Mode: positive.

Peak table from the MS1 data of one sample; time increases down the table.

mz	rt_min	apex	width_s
102.013	3.27	3.8e1	11
111.020	3.29	4.8e1	40
307.170	3.30	4.7e1	4
186.958	3.31	6.7e1	25
469.066	3.33	5.9e1	4
798.127	3.34	8.0e1	3
532.065	3.34	6.7e1	3
438.120	3.34	6.7e1	3
452.119	3.34	6.4e1	3
547.037	3.34	5.5e1	4
961.195	3.34	4.7e1	2
1533.269	3.34	3.8e1	3
516.091	3.34	3.4e1	4
234.098	3.35	9.2e1	3
623.174	3.35	9.1e1	2
753.079	3.35	8.5e1	3
383.139	3.35	6.3e1	3
436.148	3.35	5.4e1	4
136.113	3.35	5.1e1	2
543.222	3.35	4.9e1	3
754.100	3.35	4.7e1	2
1505.278	3.35	3.1e1	2
185.124	3.36	1.1e2	4
204.124	3.36	9.1e1	3
138.125	3.36	8.5e1	3
996.117	3.36	6.7e1	6
916.140	3.36	6.2e1	3
504.990	3.37	6.6e1	4
368.105	3.37	6.6e1	2
401.097	3.37	5.3e1	4
189.048	3.37	3.7e1	4
423.032	3.37	6.8e1	5
393.069	3.38	4.8e1	5
321.106	3.39	4.4e1	2
440.040	3.42	1.2e2	3
404.155	3.42	4.8e1	3
186.959	3.44	6.5e1	6
112.963	3.45	3.2e1	10
249.088	3.49	1.2e2	3
141.960	3.51	1.0e2	82
154.988	3.53	3.5e1	7
757.222	3.56	4.6e1	2
539.130	3.61	3.2e1	3
158.003	3.64	1.0e2	96
111.982	3.64	3.6e1	14
186.957	3.65	7.9e1	50
154.987	3.65	3.6e1	4
219.102	3.68	3.2e1	3
369.117	3.69	6.8e1	2
648.081	3.73	4.4e1	2
102.014	3.73	4.3e1	37
649.081	3.74	5.0e1	4
409.030	3.75	1.0e2	3
422.138	3.75	8.8e1	2
182.064	3.75	7.7e1	2
490.004	3.75	4.9e1	4
176.059	3.75	4.9e1	3
397.029	3.75	3.7e1	4
160.079	3.75	3.5e1	3
477.997	3.75	3.1e1	3
110.018	3.79	3.0e1	30
236.134	3.82	8.7e1	2
369.119	3.82	5.0e1	3
420.165	3.82	3.8e1	3
388.255	3.82	3.0e1	3
790.282	3.83	1.2e2	2
673.126	3.83	1.1e2	3
607.142	3.83	1.0e2	3
826.169	3.83	8.7e1	2
174.971	3.83	7.1e1	4
602.095	3.83	4.2e1	2
811.215	3.83	3.4e1	3
487.050	3.84	1.1e2	3
175.040	3.84	7.6e1	3
233.085	3.84	7.2e1	3
373.114	3.84	4.6e1	4
406.096	3.84	3.0e1	2
224.067	3.85	1.2e2	4
423.082	3.87	9.1e1	3
219.055	3.87	4.8e1	3
479.073	3.87	4.8e1	4
403.117	3.87	4.2e1	5
319.145	3.88	9.6e1	3
558.192	3.88	6.3e1	2
269.058	3.88	5.7e1	3
1010.061	3.88	5.2e1	3
177.081	3.88	4.6e1	4
381.114	3.88	4.0e1	3
536.995	3.88	3.0e1	5
452.034	3.89	1.1e2	4
154.988	3.95	3.2e1	3
386.121	3.97	6.2e1	4
741.228	3.97	3.8e1	3
441.047	3.97	1.1e2	3
611.162	3.97	1.1e2	3
425.084	3.97	1.1e2	3
411.087	3.97	9.8e1	4
224.067	3.97	7.9e1	4
409.111	3.97	7.1e1	4
432.189	3.97	4.5e1	4
